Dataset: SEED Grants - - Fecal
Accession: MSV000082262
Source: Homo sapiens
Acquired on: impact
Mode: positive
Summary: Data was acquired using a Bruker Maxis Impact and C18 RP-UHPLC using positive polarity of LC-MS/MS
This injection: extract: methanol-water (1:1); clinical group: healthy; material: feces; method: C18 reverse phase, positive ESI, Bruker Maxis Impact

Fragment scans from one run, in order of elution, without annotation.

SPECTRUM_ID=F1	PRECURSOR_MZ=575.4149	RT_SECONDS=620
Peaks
#1 90.977|5
#2 158.965|3
#3 216.925|3
#4 226.952|7
#5 243.948|4
#6 261.116|7
#7 261.147|26
#8 262.153|4
#9 337.109|13
#10 365.139|4
#11 443.355|4
#12 573.186|3
#13 573.303|4
#14 573.405|8
#15 573.452|15
#16 575.417|100
END

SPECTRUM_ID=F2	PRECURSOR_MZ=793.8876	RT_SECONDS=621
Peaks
#1 216.925|5
#2 226.952|8
#3 227.210|3
#4 744.851|45
#5 745.186|91
#6 745.518|48
#7 745.855|28
#8 746.187|11
#9 746.527|3
#10 776.729|3
#11 790.542|3
#12 791.032|3
#13 791.285|5
#14 791.533|5
#15 791.786|3
#16 793.884|100
END

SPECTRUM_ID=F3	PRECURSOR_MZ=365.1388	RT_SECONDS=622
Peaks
#1 90.978|86
#2 105.035|4
#3 158.966|70
#4 226.953|25
#5 243.100|9
#6 365.139|100
END

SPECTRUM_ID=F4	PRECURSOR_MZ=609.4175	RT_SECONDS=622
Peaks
#1 90.978|1
#2 129.987|1
#3 135.006|1
#4 158.965|2
#5 175.133|1
#6 200.955|1
#7 216.927|1
#8 226.954|2
#9 265.965|1
#10 337.108|1
#11 389.255|2
#12 447.296|1
#13 590.075|7
#14 590.404|9
#15 590.736|5
#16 591.078|1
#17 604.526|1
#18 606.422|1
#19 607.393|1
#20 609.418|100
END

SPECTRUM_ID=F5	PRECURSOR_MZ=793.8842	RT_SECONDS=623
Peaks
#1 226.955|6
#2 554.883|2
#3 744.858|36
#4 745.186|57
#5 745.284|2
#6 745.522|40
#7 745.849|21
#8 746.190|11
#9 746.528|4
#10 746.860|2
#11 769.525|2
#12 791.029|4
#13 791.286|5
#14 791.539|4
#15 792.073|2
#16 793.884|100
END

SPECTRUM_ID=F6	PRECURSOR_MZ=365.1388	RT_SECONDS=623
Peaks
#1 90.978|94
#2 158.966|43
#3 184.889|4
#4 226.954|17
#5 243.104|9
#6 363.216|3
#7 365.139|100
END

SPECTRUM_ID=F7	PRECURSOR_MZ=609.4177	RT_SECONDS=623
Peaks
#1 129.990|1
#2 158.966|1
#3 389.248|1
#4 590.073|2
#5 590.409|1
#6 590.741|1
#7 609.419|100
END

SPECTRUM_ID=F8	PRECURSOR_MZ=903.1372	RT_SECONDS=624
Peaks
#1 117.094|1
#2 226.952|4
#3 362.929|2
#4 430.917|2
#5 563.384|1
#6 621.425|1
#7 679.462|1
#8 737.510|1
#9 744.848|1
#10 745.509|1
#11 865.595|1
#12 873.614|8
#13 874.114|7
#14 874.614|2
#15 875.112|1
#16 899.635|1
#17 899.968|1
#18 900.297|1
#19 900.956|1
#20 901.283|1
#21 901.622|11
#22 903.134|100
END

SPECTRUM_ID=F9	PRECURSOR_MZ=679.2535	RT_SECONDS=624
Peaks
#1 158.966|4
#2 226.955|7
#3 337.108|51
#4 338.111|8
#5 365.139|100
#6 366.143|26
#7 367.146|4
#8 659.685|4
#9 659.947|8
#10 660.197|4
#11 675.646|3
#12 676.456|4
#13 676.960|3
#14 677.460|8
END

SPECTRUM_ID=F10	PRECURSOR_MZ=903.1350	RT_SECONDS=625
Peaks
#1 226.952|2
#2 362.931|1
#3 430.916|1
#4 447.299|1
#5 505.337|1
#6 563.379|1
#7 679.470|1
#8 737.505|1
#9 873.612|2
#10 874.112|1
#11 900.960|1
#12 901.290|1
#13 901.624|10
#14 903.133|100
END

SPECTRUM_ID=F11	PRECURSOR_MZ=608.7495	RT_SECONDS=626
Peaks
#1 129.986|3
#2 158.966|4
#3 175.134|3
#4 226.954|5
#5 265.964|5
#6 371.237|2
#7 380.248|4
#8 389.253|4
#9 438.296|3
#10 447.297|6
#11 467.314|3
#12 505.342|5
#13 563.377|6
#14 605.425|4
#15 608.748|100
END

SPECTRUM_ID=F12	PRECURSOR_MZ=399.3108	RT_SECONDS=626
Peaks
#1 90.979|3
#2 129.989|5
#3 396.458|11
#4 397.300|3
#5 397.336|3
#6 397.463|6
#7 399.311|100
END
